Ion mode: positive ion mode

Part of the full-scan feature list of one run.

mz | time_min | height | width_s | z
314.902 | 13.28 | 7.1e0 | 11 | -
306.895 | 13.28 | 4.1e0 | 4 | -
187.927 | 13.31 | 1.5e1 | 16 | -
614.494 | 13.31 | 1.3e1 | 9 | -
297.079 | 13.31 | 1.1e1 | 7 | -
181.928 | 13.31 | 1.1e1 | 7 | -
172.989 | 13.31 | 7.1e0 | 8 | -
119.958 | 13.33 | 1.0e1 | 5 | -
156.988 | 13.36 | 1.3e1 | 8 | -
102.506 | 13.38 | 1.5e1 | 18 | -
484.379 | 13.40 | 5.1e0 | 5 | -
100.964 | 13.42 | 1.5e1 | 9 | -
111.119 | 13.42 | 1.1e1 | 8 | -
199.170 | 13.42 | 8.1e0 | 6 | -
657.282 | 13.42 | 5.3e0 | 8 | -
655.274 | 13.43 | 1.8e1 | 14 | -
118.964 | 13.43 | 1.0e1 | 16 | -
108.910 | 13.43 | 3.1e0 | 10 | -
685.517 | 13.45 | 5.1e0 | 9 | -
791.604 | 13.47 | 1.3e1 | 5 | -
184.931 | 13.47 | 8.1e0 | 8 | -
223.991 | 13.50 | 1.9e1 | 17 | -
141.985 | 13.50 | 1.9e1 | 10 | -
111.522 | 13.50 | 1.3e1 | 8 | -
526.447 | 13.50 | 1.3e1 | 9 | -
112.516 | 13.50 | 9.1e0 | 6 | -
181.926 | 13.50 | 7.1e0 | 5 | -
267.273 | 13.50 | 6.1e0 | 10 | -
297.090 | 13.52 | 1.1e1 | 12 | -
595.182 | 13.52 | 6.1e0 | 7 | -
570.464 | 13.53 | 1.8e1 | 12 | -
161.977 | 13.53 | 1.2e1 | 8 | -
716.567 | 13.53 | 1.0e1 | 6 | -
246.881 | 13.55 | 6.1e0 | 8 | -
184.927 | 13.57 | 9.1e0 | 9 | -
102.092 | 13.57 | 8.7e0 | 9 | -
100.959 | 13.59 | 1.6e1 | 19 | -
189.927 | 13.59 | 7.1e0 | 11 | -
149.933 | 13.62 | 1.2e1 | 17 | -
293.888 | 13.62 | 1.2e1 | 15 | -
102.508 | 13.62 | 1.0e1 | 20 | -
103.964 | 13.62 | 7.1e0 | 14 | -
170.102 | 13.64 | 5.1e0 | 9 | -
109.512 | 13.64 | 5.1e0 | 9 | -
113.015 | 13.65 | 7.4e0 | 7 | -
112.516 | 13.65 | 5.6e0 | 7 | -
102.011 | 13.65 | 5.1e0 | 23 | -
241.882 | 13.67 | 1.7e1 | 10 | -
283.260 | 13.67 | 1.1e1 | 9 | -
135.930 | 13.67 | 3.0e0 | 12 | -
185.920 | 13.69 | 1.2e1 | 7 | -
153.127 | 13.69 | 8.1e0 | 9 | -
584.488 | 13.69 | 5.1e0 | 9 | -
391.838 | 13.69 | 4.1e0 | 7 | -
158.961 | 13.70 | 1.6e1 | 11 | -
250.861 | 13.70 | 1.6e1 | 17 | -
252.857 | 13.70 | 1.1e1 | 8 | -
795.524 | 13.70 | 7.1e0 | 8 | -
410.354 | 13.70 | 6.1e0 | 18 | -
142.989 | 13.72 | 1.8e1 | 5 | -
223.989 | 13.72 | 1.7e1 | 10 | -
615.484 | 13.72 | 1.4e1 | 9 | -
496.415 | 13.72 | 8.4e0 | 6 | -
179.072 | 13.72 | 7.1e0 | 8 | -
513.405 | 13.72 | 5.1e0 | 6 | -
128.951 | 13.74 | 4.2e0 | 6 | -
760.577 | 13.76 | 1.7e1 | 6 | -
804.592 | 13.76 | 8.1e0 | 7 | -
119.967 | 13.76 | 7.1e0 | 10 | -
109.515 | 13.76 | 4.1e0 | 17 | -
729.524 | 13.77 | 1.5e1 | 10 | -
639.288 | 13.77 | 1.5e1 | 17 | -
297.078 | 13.77 | 1.0e1 | 13 | -
108.514 | 13.77 | 8.1e0 | 7 | -
313.902 | 13.77 | 8.1e0 | 11 | -
717.557 | 13.77 | 6.1e0 | 9 | -
100.613 | 13.77 | 4.1e0 | 7 | -
708.480 | 13.77 | 3.0e0 | 7 | -
153.962 | 13.79 | 7.1e0 | 15 | -
509.391 | 13.79 | 4.1e0 | 9 | -
716.545 | 13.81 | 1.7e1 | 12 | -
660.513 | 13.81 | 1.2e1 | 7 | -
241.885 | 13.81 | 9.1e0 | 9 | -
392.293 | 13.81 | 4.1e0 | 7 | -
250.865 | 13.82 | 1.5e1 | 9 | -
641.496 | 13.82 | 1.1e1 | 9 | -
685.516 | 13.82 | 9.1e0 | 17 | -
424.363 | 13.82 | 7.1e0 | 9 | -
149.027 | 13.84 | 1.1e1 | 13 | -
112.967 | 13.84 | 8.1e0 | 10 | -
550.421 | 13.84 | 6.1e0 | 7 | -
154.974 | 13.84 | 6.1e0 | 7 | -
527.448 | 13.86 | 1.1e1 | 9 | -
443.333 | 13.86 | 4.1e0 | 12 | -
553.434 | 13.87 | 1.1e1 | 8 | -
597.468 | 13.87 | 1.1e1 | 7 | -
113.015 | 13.87 | 9.1e0 | 6 | -
153.129 | 13.89 | 1.0e1 | 24 | -
707.488 | 13.89 | 8.1e0 | 11 | -
619.432 | 13.89 | 7.1e0 | 14 | -
100.191 | 13.89 | 6.1e0 | 5 | -
119.956 | 13.91 | 9.1e0 | 7 | -
391.822 | 13.91 | 8.1e0 | 5 | -
118.952 | 13.91 | 5.1e0 | 7 | -
673.523 | 13.91 | 5.1e0 | 9 | -
156.988 | 13.93 | 1.0e1 | 10 | -
267.270 | 13.93 | 6.1e0 | 19 | -
760.564 | 13.94 | 1.1e1 | 9 | -
774.581 | 13.94 | 7.1e0 | 7 | -
454.376 | 13.94 | 7.1e0 | 6 | -
135.970 | 13.96 | 1.6e1 | 9 | -
628.509 | 13.96 | 1.2e1 | 9 | -
408.361 | 13.96 | 1.1e1 | 10 | -
137.966 | 13.96 | 1.0e1 | 14 | -
102.092 | 13.96 | 9.1e0 | 8 | -
124.963 | 13.96 | 6.1e0 | 7 | -
108.908 | 13.96 | 6.1e0 | 7 | -
108.517 | 13.98 | 1.3e1 | 10 | -
241.879 | 13.99 | 1.0e1 | 10 | -
283.262 | 14.01 | 1.2e1 | 7 | -
761.566 | 14.01 | 1.0e1 | 15 | -
486.113 | 14.03 | 1.5e1 | 6 | -
540.453 | 14.03 | 1.4e1 | 6 | -
128.031 | 14.03 | 1.2e1 | 13 | -
509.401 | 14.03 | 9.2e0 | 11 | -
171.149 | 14.03 | 7.0e0 | 8 | -
496.413 | 14.04 | 1.6e1 | 16 | -
114.081 | 14.04 | 4.1e0 | 8 | -
377.317 | 14.06 | 1.3e1 | 6 | -
103.961 | 14.06 | 7.1e0 | 11 | -
295.899 | 14.06 | 4.1e0 | 10 | -
245.879 | 14.08 | 1.4e1 | 7 | -
313.912 | 14.08 | 1.0e1 | 6 | -
183.969 | 14.08 | 8.1e0 | 12 | -
540.442 | 14.10 | 1.1e1 | 7 | -
716.572 | 14.10 | 1.1e1 | 9 | -
377.325 | 14.10 | 8.1e0 | 10 | -
751.509 | 14.10 | 7.1e0 | 10 | -
119.960 | 14.11 | 8.1e0 | 11 | -
102.009 | 14.11 | 4.1e0 | 8 | -
408.371 | 14.13 | 1.3e1 | 10 | 1
108.515 | 14.13 | 1.1e1 | 30 | -
663.470 | 14.13 | 7.1e0 | 12 | -
452.392 | 14.15 | 1.9e1 | 5 | -
223.991 | 14.15 | 1.5e1 | 22 | -
172.990 | 14.15 | 1.1e1 | 6 | -
106.906 | 14.15 | 5.1e0 | 11 | -
241.887 | 14.16 | 8.1e0 | 10 | -
102.090 | 14.18 | 1.4e1 | 5 | -
102.507 | 14.18 | 1.1e1 | 14 | -
100.081 | 14.18 | 4.1e0 | 7 | -
102.009 | 14.20 | 4.1e0 | 8 | -
177.054 | 14.20 | 3.0e0 | 12 | -
141.990 | 14.22 | 1.1e1 | 8 | -
187.922 | 14.22 | 9.1e0 | 11 | -
267.272 | 14.22 | 8.0e0 | 8 | -
250.868 | 14.23 | 9.1e0 | 11 | -
114.954 | 14.23 | 7.1e0 | 8 | -
584.473 | 14.25 | 1.3e1 | 18 | -
313.904 | 14.25 | 7.1e0 | 11 | -
352.310 | 14.25 | 7.1e0 | 11 | -
556.441 | 14.25 | 6.1e0 | 6 | -
187.926 | 14.25 | 6.1e0 | 11 | -
109.514 | 14.25 | 5.1e0 | 8 | -
135.971 | 14.27 | 1.1e1 | 6 | -
171.148 | 14.27 | 7.1e0 | 16 | -
466.391 | 14.27 | 7.1e0 | 6 | -
170.099 | 14.27 | 5.1e0 | 10 | -
509.405 | 14.28 | 1.7e1 | 5 | -
247.874 | 14.28 | 5.1e0 | 11 | -
366.319 | 14.28 | 5.1e0 | 10 | -
542.437 | 14.30 | 6.1e0 | 9 | -
421.348 | 14.30 | 5.1e0 | 7 | -
112.519 | 14.32 | 1.4e1 | 5 | -
716.558 | 14.32 | 1.2e1 | 11 | -
100.957 | 14.32 | 1.1e1 | 5 | -
252.864 | 14.32 | 8.1e0 | 14 | -
154.968 | 14.32 | 6.8e0 | 10 | -
141.962 | 14.33 | 1.6e1 | 15 | -
571.466 | 14.33 | 1.5e1 | 15 | -
452.396 | 14.33 | 1.3e1 | 11 | -
496.421 | 14.35 | 1.9e1 | 9 | -
186.976 | 14.35 | 1.6e1 | 8 | -
428.379 | 14.35 | 1.5e1 | 11 | -
286.906 | 14.35 | 6.1e0 | 23 | -
377.323 | 14.37 | 7.1e0 | 9 | -
553.429 | 14.37 | 5.1e0 | 20 | -
465.374 | 14.39 | 9.0e0 | 4 | -
438.385 | 14.40 | 1.7e1 | 14 | -
659.524 | 14.40 | 1.4e1 | 6 | -
528.402 | 14.40 | 9.1e0 | 5 | -
103.964 | 14.40 | 5.1e0 | 14 | -
102.508 | 14.42 | 1.0e1 | 9 | -
284.912 | 14.44 | 9.1e0 | 4 | -
378.351 | 14.44 | 5.9e0 | 17 | -
392.283 | 14.45 | 1.2e1 | 8 | -
484.384 | 14.45 | 1.2e1 | 10 | -
244.885 | 14.45 | 1.1e1 | 17 | -
156.987 | 14.45 | 6.1e0 | 8 | -
281.044 | 14.47 | 1.2e1 | 8 | -
